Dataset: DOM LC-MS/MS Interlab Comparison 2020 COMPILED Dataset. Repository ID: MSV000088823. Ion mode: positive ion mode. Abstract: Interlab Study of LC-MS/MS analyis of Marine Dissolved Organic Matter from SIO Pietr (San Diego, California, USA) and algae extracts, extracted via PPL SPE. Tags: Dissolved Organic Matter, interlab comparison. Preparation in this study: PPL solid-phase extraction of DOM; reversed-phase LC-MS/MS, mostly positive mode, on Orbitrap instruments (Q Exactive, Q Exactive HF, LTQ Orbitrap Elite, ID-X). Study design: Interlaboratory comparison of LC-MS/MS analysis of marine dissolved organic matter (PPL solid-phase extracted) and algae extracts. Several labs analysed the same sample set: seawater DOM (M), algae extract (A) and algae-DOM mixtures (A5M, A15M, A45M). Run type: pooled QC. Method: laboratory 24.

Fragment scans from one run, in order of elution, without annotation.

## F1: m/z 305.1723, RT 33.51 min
71.9469, 5
86.0379, 5
86.1014, 6
216.0187, 27
276.7108, 5
305.1728, 100

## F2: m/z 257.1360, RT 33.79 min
91.8643, 3
257.1360, 100

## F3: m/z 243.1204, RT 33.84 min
71.0144, 4
116.8531, 5
161.0312, 6
218.9299, 12
243.1208, 100

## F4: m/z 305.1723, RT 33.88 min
53.9667, 4
193.9530, 5
216.0207, 29
216.9262, 5
257.1826, 6
287.8319, 5
305.1725, 100

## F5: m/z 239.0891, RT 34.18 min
52.8950, 5
219.2067, 13
239.0898, 100

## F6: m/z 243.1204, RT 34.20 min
74.9602, 4
109.9811, 6
129.0198, 5
197.1902, 6
243.1207, 100

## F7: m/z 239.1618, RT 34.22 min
72.0775, 20
92.9751, 21
142.9234, 22
189.9252, 24
215.1095, 89
215.1224, 58
239.1618, 100

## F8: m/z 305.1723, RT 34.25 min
134.0689, 4
149.8851, 4
216.0203, 15
216.0337, 9
248.1644, 5
305.1731, 100

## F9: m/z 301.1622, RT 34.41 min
84.0643, 5
121.1236, 6
180.2147, 6
207.0993, 6
221.0598, 10
255.1556, 6
301.1618, 100

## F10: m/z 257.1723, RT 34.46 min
59.0097, 8
93.0709, 8
189.9356, 9
250.1168, 9
257.1721, 100

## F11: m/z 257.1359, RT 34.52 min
79.9145, 1
216.9827, 6
232.0845, 1
232.1557, 2
257.1360, 100

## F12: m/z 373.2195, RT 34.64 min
64.0658, 4
78.9565, 5
79.0742, 5
85.9134, 5
89.0494, 6
91.0574, 38
227.9348, 6
265.8742, 5
285.0099, 11
287.0065, 25
355.0701, 7
357.0666, 39
373.2196, 100
